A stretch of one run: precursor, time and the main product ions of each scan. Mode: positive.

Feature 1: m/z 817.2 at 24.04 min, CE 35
309.1[114]|332.1[358]|347.1[999]|471.1[41]|491.2[132]|652.9[48]|686.8[110]|742.4[36]|743.4[46]|766.0[39]|780.0[51]|784.4[47]|785.7[74]|799.9[77]

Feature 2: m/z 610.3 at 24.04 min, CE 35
174.1[26]|195.1[171]|236.2[103]|365.2[127]|366.2[39]|368.2[123]|397.2[964]|398.2[232]|434.2[33]|436.1[141]|448.2[999]|449.1[227]|577.2[212]|578.3[77]

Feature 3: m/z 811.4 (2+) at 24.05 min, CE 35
666.1[314]|680.0[879]|680.9[188]|722.3[132]|723.0[177]|736.3[566]|737.0[999]|788.0[199]|793.1[105]|1065.4[114]|1164.4[233]|1165.5[205]|1221.5[134]|1222.5[138]

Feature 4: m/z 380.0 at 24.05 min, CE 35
310.0[100]|311.1[350]|311.9[999]

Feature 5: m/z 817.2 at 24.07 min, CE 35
309.2[138]|320.4[55]|347.2[999]|655.9[55]|687.1[336]|724.0[50]|728.5[55]|729.5[58]|741.7[122]|743.5[240]|747.2[57]|793.5[60]|794.9[176]|799.3[76]

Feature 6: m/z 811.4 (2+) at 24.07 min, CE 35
665.8[130]|666.5[155]|680.0[711]|680.9[77]|722.6[196]|736.5[999]|737.4[141]|788.0[160]|793.6[106]|1065.4[100]|1164.4[198]|1165.5[140]|1221.4[98]|1222.4[84]

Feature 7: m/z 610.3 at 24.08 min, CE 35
174.1[39]|195.1[184]|236.1[87]|365.2[122]|366.3[54]|368.2[106]|397.2[958]|398.3[258]|436.1[152]|448.1[999]|449.2[244]|577.2[245]|578.3[83]|591.3[35]

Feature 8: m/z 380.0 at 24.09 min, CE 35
310.0[60]|311.0[232]|312.0[999]

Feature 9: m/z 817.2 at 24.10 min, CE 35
347.2[703]|380.1[201]|552.1[319]|555.2[230]|678.3[417]|679.9[465]|687.1[999]|743.3[779]|743.9[463]|772.8[260]|785.2[209]|787.1[260]|795.0[337]|801.3[310]

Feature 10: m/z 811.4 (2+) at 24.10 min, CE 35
665.8[167]|666.5[199]|680.0[999]|680.8[180]|722.6[222]|736.3[677]|737.0[948]|787.7[108]|788.5[153]|1065.3[119]|1164.5[283]|1165.5[200]|1221.5[149]|1222.5[121]

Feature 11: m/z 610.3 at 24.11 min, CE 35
174.1[31]|195.1[190]|224.1[35]|236.2[105]|365.2[137]|366.2[55]|368.2[117]|397.2[973]|398.2[248]|436.1[121]|448.2[999]|449.2[223]|577.2[227]|578.3[84]

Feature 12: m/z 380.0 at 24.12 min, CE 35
310.0[81]|311.1[335]|311.9[999]

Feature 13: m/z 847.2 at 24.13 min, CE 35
317.2[171]|332.2[306]|339.0[223]|347.2[999]|498.8[171]|597.5[213]|610.7[179]|621.4[168]|716.1[238]|731.2[159]|772.4[711]|773.5[266]|810.3[253]|828.4[415]

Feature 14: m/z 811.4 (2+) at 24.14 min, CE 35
666.0[261]|666.9[65]|679.8[314]|680.4[478]|722.7[189]|736.5[999]|737.4[213]|788.1[195]|793.5[73]|1065.5[84]|1164.4[197]|1165.4[165]|1221.4[106]|1222.5[90]

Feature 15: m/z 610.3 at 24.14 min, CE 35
174.2[34]|195.1[170]|224.1[29]|236.1[102]|365.2[130]|366.3[47]|368.1[106]|397.2[999]|398.2[241]|436.1[143]|448.2[938]|449.2[194]|577.2[234]|578.2[84]

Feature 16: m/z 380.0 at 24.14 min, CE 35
310.1[104]|311.0[266]|312.0[999]

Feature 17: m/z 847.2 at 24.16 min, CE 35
321.3[113]|331.1[51]|332.1[249]|339.1[477]|347.1[999]|389.1[84]|501.4[72]|566.7[128]|715.7[139]|772.4[233]|773.3[170]|792.9[51]|799.2[62]|829.2[95]

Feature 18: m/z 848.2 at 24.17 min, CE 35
331.3[145]|339.0[127]|346.1[144]|347.2[999]|348.1[334]|389.0[125]|491.2[219]|509.3[136]|644.5[170]|675.4[93]|759.5[140]|820.3[147]|829.4[100]|830.4[110]

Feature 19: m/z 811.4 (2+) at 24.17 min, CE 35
665.7[130]|666.5[227]|680.1[836]|681.0[202]|722.5[105]|723.1[190]|736.3[444]|736.9[999]|788.1[227]|793.0[98]|1164.5[214]|1165.5[221]|1221.5[102]|1222.5[150]

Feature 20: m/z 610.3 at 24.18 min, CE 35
174.2[35]|195.1[174]|236.2[92]|365.2[146]|366.2[58]|368.1[117]|397.2[965]|398.2[271]|434.2[44]|436.1[133]|448.2[999]|449.2[268]|577.2[226]|578.3[96]

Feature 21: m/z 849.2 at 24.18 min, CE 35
321.3[350]|339.2[515]|391.2[331]|401.3[407]|493.2[852]|609.4[335]|673.4[857]|679.9[601]|687.4[559]|699.0[827]|709.1[390]|795.2[999]|804.5[448]|813.0[809]

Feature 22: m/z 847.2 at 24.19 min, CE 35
332.2[112]|339.1[329]|347.1[999]|388.8[187]|410.1[114]|509.2[237]|666.2[90]|702.1[105]|763.8[108]|766.7[118]|793.3[177]|817.0[147]|823.2[78]|829.0[69]

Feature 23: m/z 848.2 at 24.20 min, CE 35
321.1[54]|332.1[188]|339.1[547]|347.1[999]|389.1[85]|491.0[27]|509.1[53]|667.2[29]|829.0[33]

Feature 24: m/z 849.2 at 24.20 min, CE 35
333.2[180]|347.2[999]|349.4[151]|428.4[233]|493.4[445]|542.5[211]|655.0[652]|717.2[173]|724.5[416]|734.6[252]|791.2[389]|804.1[212]|818.2[255]|820.4[171]

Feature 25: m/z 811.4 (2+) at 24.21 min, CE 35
666.0[237]|680.0[700]|680.9[155]|722.4[100]|723.0[120]|736.6[999]|737.5[200]|788.1[182]|793.2[114]|1065.5[91]|1164.5[199]|1165.4[151]|1221.5[100]|1222.5[84]

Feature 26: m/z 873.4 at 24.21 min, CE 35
413.3[795]|430.3[197]|431.3[999]|487.8[451]|501.4[244]|634.1[280]|679.1[591]|683.7[501]|790.0[405]|798.4[392]|837.0[466]|847.9[227]|855.0[286]|855.7[195]

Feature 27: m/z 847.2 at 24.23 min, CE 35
303.9[50]|332.0[133]|339.1[139]|347.1[999]|389.2[322]|509.2[182]|561.4[70]|667.1[80]|680.4[61]|685.2[204]|702.1[78]|802.5[139]|824.1[119]|828.8[65]

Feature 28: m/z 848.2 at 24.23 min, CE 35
317.0[28]|332.1[131]|339.1[388]|340.0[38]|347.1[999]|389.2[70]|491.2[50]|508.7[48]|509.3[27]|565.2[28]|667.3[56]|706.7[30]|718.3[61]|829.0[71]

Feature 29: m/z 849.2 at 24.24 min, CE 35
352.2[79]|362.7[128]|390.2[139]|519.5[86]|544.7[67]|548.5[109]|607.0[128]|717.0[104]|787.5[112]|797.4[100]|812.6[52]|820.0[999]|831.3[117]|832.3[48]

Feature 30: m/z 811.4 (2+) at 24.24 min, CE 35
666.2[209]|680.1[649]|681.0[137]|722.6[182]|727.9[92]|736.6[999]|737.4[255]|788.5[145]|1065.4[95]|1066.5[79]|1164.4[151]|1165.4[155]|1221.4[83]|1222.6[91]

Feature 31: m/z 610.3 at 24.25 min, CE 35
195.2[167]|236.2[88]|365.2[141]|366.3[59]|368.2[103]|397.2[949]|398.2[252]|434.2[35]|436.1[131]|448.2[999]|449.3[243]|577.2[256]|578.3[81]|591.3[32]

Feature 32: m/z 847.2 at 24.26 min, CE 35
332.3[139]|339.0[360]|347.2[999]|389.2[80]|405.3[44]|491.3[103]|509.0[75]|685.0[98]|716.1[52]|717.3[64]|766.1[56]|772.5[80]|777.5[88]|829.1[47]

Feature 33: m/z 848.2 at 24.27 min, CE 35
333.2[164]|347.0[730]|348.2[999]|470.4[139]|614.2[219]|633.5[478]|667.3[303]|687.5[246]|689.9[546]|700.2[196]|829.0[262]|829.8[177]|830.7[522]|832.4[513]

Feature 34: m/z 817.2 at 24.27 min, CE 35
291.1[60]|309.1[148]|332.0[246]|347.1[999]|491.2[71]|586.5[52]|650.2[56]|654.9[105]|674.1[55]|686.7[132]|734.2[99]|742.5[58]|744.9[68]|799.9[106]

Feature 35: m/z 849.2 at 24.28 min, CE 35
347.1[545]|348.1[777]|389.4[567]|493.2[966]|523.3[565]|552.1[607]|583.1[522]|673.2[888]|774.2[584]|776.6[999]|817.1[899]|824.9[909]|829.9[551]|831.3[927]

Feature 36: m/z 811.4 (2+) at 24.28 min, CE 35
666.1[183]|680.1[644]|681.0[111]|722.3[93]|723.0[145]|736.6[999]|737.5[182]|788.1[163]|793.5[70]|1065.3[82]|1164.4[195]|1165.5[154]|1221.5[91]|1222.5[68]

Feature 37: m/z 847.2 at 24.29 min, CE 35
332.3[98]|338.9[146]|347.1[999]|422.4[67]|491.2[117]|501.1[157]|509.0[112]|701.8[198]|715.9[82]|764.8[86]|802.4[135]|803.3[96]|827.4[84]|828.1[71]

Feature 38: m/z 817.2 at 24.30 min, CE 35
308.5[87]|309.1[192]|331.1[61]|332.0[134]|347.1[999]|377.3[63]|390.6[97]|391.4[146]|392.3[188]|664.3[104]|686.8[256]|729.4[112]|742.3[51]|743.3[118]

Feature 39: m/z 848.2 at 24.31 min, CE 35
339.1[407]|347.1[999]|348.2[172]|405.0[180]|671.2[176]|716.4[191]|728.7[470]|736.8[220]|749.9[167]|773.8[172]|825.3[458]|826.1[227]|829.4[656]|830.4[272]

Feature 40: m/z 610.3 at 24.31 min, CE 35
195.2[157]|236.2[78]|365.2[140]|366.2[47]|368.2[97]|397.2[999]|398.2[244]|436.1[115]|437.1[32]|448.2[984]|449.3[186]|577.2[198]|578.3[79]|592.2[31]

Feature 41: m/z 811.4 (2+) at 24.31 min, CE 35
665.8[104]|666.5[143]|680.1[649]|681.0[110]|722.4[124]|723.0[102]|736.6[999]|737.4[140]|788.6[121]|1065.4[90]|1164.5[197]|1165.5[140]|1221.5[83]|1222.4[77]

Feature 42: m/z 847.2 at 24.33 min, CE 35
332.1[210]|339.1[189]|347.3[999]|389.2[273]|422.3[60]|491.2[56]|671.3[57]|693.0[81]|758.7[103]|771.7[80]|809.8[58]|815.1[86]|828.2[101]|829.2[212]

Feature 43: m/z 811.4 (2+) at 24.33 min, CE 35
666.0[190]|680.1[643]|680.9[98]|722.6[178]|727.6[73]|736.5[999]|737.4[154]|788.2[153]|793.6[83]|1065.4[75]|1164.5[214]|1165.5[141]|1221.5[95]|1222.5[81]

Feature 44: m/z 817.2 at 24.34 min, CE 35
332.1[204]|343.3[111]|347.1[999]|361.1[109]|391.2[775]|392.2[799]|509.4[127]|631.8[113]|686.8[336]|728.5[143]|743.2[240]|743.9[259]|780.8[188]|798.9[282]

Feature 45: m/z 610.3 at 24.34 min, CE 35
174.2[36]|195.1[212]|236.2[92]|365.2[148]|366.2[43]|368.2[102]|397.2[986]|398.3[280]|436.1[132]|448.2[999]|449.2[290]|577.2[242]|578.3[104]|592.2[34]

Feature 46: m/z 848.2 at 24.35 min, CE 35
332.6[115]|333.3[131]|339.2[136]|340.1[117]|347.1[999]|348.2[428]|389.2[164]|390.3[248]|432.4[127]|679.0[143]|687.9[109]|755.3[198]|788.9[103]|829.4[250]

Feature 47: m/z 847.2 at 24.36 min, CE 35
332.1[125]|339.1[202]|347.2[999]|389.3[95]|491.4[52]|509.2[47]|547.9[34]|699.1[71]|715.7[121]|772.6[99]|791.7[38]|810.1[40]|813.8[62]|819.4[37]

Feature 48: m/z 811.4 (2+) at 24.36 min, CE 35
665.8[148]|666.6[190]|680.0[999]|680.9[164]|722.6[254]|736.2[756]|736.9[942]|787.7[113]|788.5[183]|1065.4[144]|1164.5[291]|1165.5[206]|1221.5[146]|1222.5[141]

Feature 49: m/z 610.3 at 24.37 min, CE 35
174.2[49]|195.1[179]|236.1[90]|365.2[145]|366.2[64]|368.2[149]|369.2[35]|397.2[949]|398.3[263]|436.1[119]|448.1[999]|449.2[262]|577.2[208]|578.2[99]

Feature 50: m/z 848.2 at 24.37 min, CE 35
332.8[97]|338.8[149]|347.1[999]|348.2[429]|389.6[93]|490.3[69]|491.3[72]|549.7[89]|672.2[75]|727.0[78]|749.9[150]|815.1[107]|829.1[105]|830.2[227]

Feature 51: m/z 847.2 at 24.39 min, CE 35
321.1[79]|332.2[133]|339.1[219]|347.2[999]|394.1[82]|438.2[53]|509.0[90]|679.9[84]|715.7[64]|723.9[74]|772.6[105]|828.3[82]|832.2[162]|833.2[102]

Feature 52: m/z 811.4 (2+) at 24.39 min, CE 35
666.1[203]|680.0[592]|680.9[106]|722.6[153]|727.7[74]|736.5[999]|737.5[155]|787.7[87]|788.5[85]|1065.4[99]|1164.4[182]|1165.4[138]|1221.5[98]|1222.5[73]

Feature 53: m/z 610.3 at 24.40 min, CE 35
195.1[165]|236.1[84]|365.2[131]|366.2[44]|368.2[95]|397.2[999]|398.2[246]|434.3[41]|436.1[116]|437.2[33]|448.2[947]|449.3[228]|577.2[234]|578.3[95]

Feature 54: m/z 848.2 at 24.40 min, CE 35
332.6[160]|340.1[216]|347.1[999]|394.2[213]|491.2[155]|517.9[200]|583.3[230]|639.7[196]|685.0[361]|685.9[182]|718.7[162]|741.3[238]|758.8[235]|830.1[223]

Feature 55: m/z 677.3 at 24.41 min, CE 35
490.2[61]|492.3[31]|506.2[20]|520.2[369]|522.2[999]|538.2[57]|641.2[38]|645.1[111]|659.1[61]

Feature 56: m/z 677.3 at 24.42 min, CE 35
490.2[55]|492.2[27]|506.1[20]|520.2[368]|522.1[999]|538.3[52]|641.2[35]|645.1[116]|659.1[56]

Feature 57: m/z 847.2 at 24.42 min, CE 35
291.3[239]|339.1[558]|347.1[999]|467.5[200]|491.3[207]|509.3[259]|518.0[279]|651.8[192]|684.0[292]|685.1[333]|715.7[238]|716.6[394]|772.4[227]|829.3[170]

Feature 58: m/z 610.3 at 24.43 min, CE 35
174.1[37]|195.1[179]|236.2[96]|365.2[132]|366.3[47]|368.2[120]|397.2[980]|398.2[234]|436.1[128]|448.2[999]|449.1[235]|577.2[239]|578.2[93]|592.2[31]

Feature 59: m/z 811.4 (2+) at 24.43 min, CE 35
665.8[112]|666.5[131]|680.1[649]|681.0[133]|722.7[175]|727.9[98]|736.5[999]|737.5[164]|788.6[115]|1065.4[85]|1164.5[178]|1165.5[158]|1221.4[79]|1222.5[101]

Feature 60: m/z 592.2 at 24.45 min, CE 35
177.1[320]|344.1[999]|416.2[46]

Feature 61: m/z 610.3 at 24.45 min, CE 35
195.1[178]|236.2[97]|365.2[125]|366.2[35]|368.2[90]|397.3[939]|398.3[232]|434.2[34]|436.1[156]|448.2[999]|449.2[239]|577.2[220]|578.2[90]|592.3[36]

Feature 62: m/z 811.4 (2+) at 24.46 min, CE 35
666.1[288]|680.0[756]|680.9[153]|722.6[187]|736.5[999]|737.4[204]|788.0[180]|793.1[75]|1065.4[108]|1066.4[77]|1164.5[215]|1165.5[187]|1221.5[93]|1222.5[89]

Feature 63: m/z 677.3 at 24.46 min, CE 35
490.1[42]|492.2[30]|520.2[343]|522.1[999]|538.2[44]|641.1[47]|645.1[88]|659.1[64]

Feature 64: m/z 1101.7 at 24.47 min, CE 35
339.3[58]|391.3[35]|485.3[181]|486.2[94]|504.3[50]|607.3[138]|647.2[243]|665.2[999]|745.4[26]|891.2[48]|970.5[47]|988.3[28]|1043.3[172]|1083.5[223]

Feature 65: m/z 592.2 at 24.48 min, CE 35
177.2[291]|344.2[999]|416.2[66]

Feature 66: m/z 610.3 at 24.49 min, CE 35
174.2[32]|195.2[165]|236.1[94]|365.2[152]|366.2[48]|368.1[102]|397.2[999]|398.2[274]|434.2[32]|436.1[153]|448.2[980]|449.3[265]|577.2[230]|578.3[92]

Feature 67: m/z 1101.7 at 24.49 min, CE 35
339.3[67]|485.3[144]|486.3[75]|504.3[51]|598.1[47]|607.3[109]|647.3[208]|665.2[999]|891.2[41]|892.2[46]|970.4[41]|988.4[46]|1043.4[149]|1083.5[214]

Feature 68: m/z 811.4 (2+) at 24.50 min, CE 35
665.8[130]|666.5[144]|679.7[285]|680.4[532]|722.7[190]|736.6[999]|737.4[249]|788.1[175]|793.6[69]|1065.5[82]|1164.4[196]|1165.5[201]|1221.4[101]|1222.5[107]

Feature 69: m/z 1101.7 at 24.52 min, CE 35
339.2[50]|391.3[49]|485.2[178]|486.2[84]|504.3[64]|607.1[117]|647.2[266]|665.2[999]|891.4[77]|892.4[58]|970.2[56]|988.3[42]|1043.5[113]|1083.5[283]

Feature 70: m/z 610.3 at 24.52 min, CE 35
195.2[184]|236.2[90]|365.2[151]|366.3[54]|368.2[122]|397.2[999]|398.2[244]|434.1[34]|436.1[130]|448.2[994]|449.3[230]|577.2[233]|578.2[92]|592.3[32]

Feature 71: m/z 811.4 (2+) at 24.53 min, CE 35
665.8[156]|666.5[220]|679.7[415]|680.4[757]|722.6[218]|736.2[662]|737.0[999]|788.1[256]|1065.4[152]|1066.4[107]|1164.4[250]|1165.4[188]|1221.4[136]|1222.5[143]

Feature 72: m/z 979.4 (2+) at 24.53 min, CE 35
347.2[82]|641.3[162]|650.9[177]|804.5[999]|911.2[176]|925.6[404]|947.5[218]|960.1[679]|960.8[104]|1029.4[176]|1033.2[625]|1034.4[613]|1137.4[147]|1154.3[191]

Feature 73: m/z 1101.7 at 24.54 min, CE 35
339.2[67]|372.3[37]|391.2[35]|485.4[190]|486.4[49]|504.2[58]|607.3[90]|647.3[235]|665.2[999]|892.4[44]|970.4[34]|988.4[34]|1043.4[161]|1083.5[222]

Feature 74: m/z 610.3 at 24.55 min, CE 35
195.1[203]|224.0[30]|236.3[80]|365.3[152]|366.3[51]|368.2[94]|397.2[999]|398.3[286]|436.1[125]|448.2[966]|449.2[260]|577.2[211]|578.3[103]|592.2[31]

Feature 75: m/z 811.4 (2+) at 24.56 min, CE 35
666.1[209]|680.1[577]|680.8[103]|722.6[183]|727.6[58]|736.6[999]|737.5[208]|788.0[117]|793.6[77]|1065.3[75]|1164.4[196]|1165.4[197]|1221.5[93]|1222.5[94]

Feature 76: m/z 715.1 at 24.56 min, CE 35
305.1[142]|367.1[175]|409.1[545]|450.9[233]|468.6[151]|478.8[161]|480.8[172]|510.7[93]|522.8[160]|540.8[247]|550.8[102]|582.9[633]|594.9[187]|654.7[999]

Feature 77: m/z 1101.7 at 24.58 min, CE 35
339.2[57]|485.3[175]|486.3[90]|504.2[63]|514.3[42]|607.2[128]|647.3[270]|665.2[999]|891.3[63]|892.3[61]|970.3[56]|988.3[54]|1043.3[148]|1083.5[264]

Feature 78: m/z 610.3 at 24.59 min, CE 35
174.1[31]|195.2[162]|224.1[33]|236.3[118]|365.2[126]|366.2[44]|368.2[121]|397.2[999]|398.3[235]|436.1[123]|448.2[973]|449.2[240]|577.2[231]|578.3[95]

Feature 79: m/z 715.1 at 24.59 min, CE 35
305.0[195]|367.0[272]|376.8[131]|409.0[684]|450.9[300]|468.9[184]|480.8[211]|522.8[234]|540.8[387]|550.9[158]|552.2[160]|582.7[944]|594.7[176]|654.8[999]

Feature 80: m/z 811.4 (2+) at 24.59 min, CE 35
665.7[188]|666.5[281]|680.0[999]|680.9[119]|722.7[264]|736.2[730]|737.0[949]|788.6[159]|1065.4[137]|1066.4[106]|1164.4[284]|1165.5[235]|1221.5[200]|1222.5[121]

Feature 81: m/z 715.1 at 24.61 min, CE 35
305.1[95]|367.1[184]|376.8[104]|409.0[552]|450.9[321]|468.6[105]|480.8[134]|510.6[164]|522.6[176]|540.8[321]|550.8[150]|582.9[726]|594.7[156]|654.6[999]

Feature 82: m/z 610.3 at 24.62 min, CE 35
174.1[43]|195.1[183]|224.2[33]|236.1[96]|365.2[135]|366.4[56]|368.2[99]|397.2[967]|398.2[250]|436.2[118]|448.2[999]|449.2[212]|577.2[237]|578.2[103]

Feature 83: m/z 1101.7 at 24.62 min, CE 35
339.2[90]|391.3[56]|485.2[175]|486.2[114]|504.3[57]|607.3[131]|646.7[46]|647.4[344]|664.7[82]|665.3[999]|891.3[63]|988.3[57]|1043.5[177]|1083.6[283]

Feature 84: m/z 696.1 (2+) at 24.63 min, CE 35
427.2[300]|429.3[164]|526.9[380]|549.1[226]|568.8[324]|597.5[887]|659.2[330]|663.1[195]|677.0[419]|678.0[132]|714.2[179]|714.8[752]|906.4[999]|1052.4[573]

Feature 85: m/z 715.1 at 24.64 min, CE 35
305.0[104]|367.2[421]|376.9[93]|409.0[783]|451.0[252]|468.7[176]|480.8[209]|522.9[198]|532.6[132]|540.8[416]|550.7[136]|582.9[917]|594.8[163]|654.7[999]

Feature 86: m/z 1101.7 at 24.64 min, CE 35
339.2[49]|391.3[37]|485.3[238]|486.2[100]|504.3[42]|607.3[99]|647.2[271]|665.2[999]|891.5[64]|892.4[56]|970.4[33]|988.6[36]|1043.3[194]|1083.5[209]

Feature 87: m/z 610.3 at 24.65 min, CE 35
195.1[163]|224.2[32]|236.2[85]|365.2[129]|366.2[52]|368.2[93]|397.2[999]|398.2[235]|436.2[116]|448.2[976]|449.2[229]|577.2[228]|578.2[101]|592.2[31]

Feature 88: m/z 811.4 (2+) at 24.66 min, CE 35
666.1[225]|680.0[665]|681.0[112]|722.3[100]|723.0[120]|736.6[999]|737.4[144]|788.1[133]|793.5[84]|1065.4[89]|1164.4[185]|1165.5[139]|1221.5[94]|1222.5[79]

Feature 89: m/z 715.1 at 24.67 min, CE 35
305.1[121]|367.0[410]|409.0[757]|451.0[276]|468.8[120]|478.8[94]|480.9[163]|523.0[136]|532.8[96]|540.8[397]|550.8[98]|582.8[986]|594.7[249]|654.7[999]

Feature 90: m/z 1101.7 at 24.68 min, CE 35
339.2[69]|391.3[51]|485.2[140]|486.1[75]|504.3[52]|607.2[180]|647.3[254]|665.2[999]|745.1[38]|891.3[45]|892.3[44]|970.4[40]|1043.3[142]|1083.5[204]

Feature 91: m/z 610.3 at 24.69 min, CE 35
174.1[37]|195.1[173]|236.2[98]|336.1[30]|365.2[137]|366.3[47]|368.2[118]|397.2[999]|398.2[242]|436.0[120]|448.2[996]|449.2[214]|577.2[225]|578.2[101]

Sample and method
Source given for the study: Spinacia oleracea
MS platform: LTQ-FT (Thermo Fisher Scientific)
Sample: tissue: leaf; treatment: UV cut film; organism: Spinacia oleracea; cultivar: Kurohaminstarland
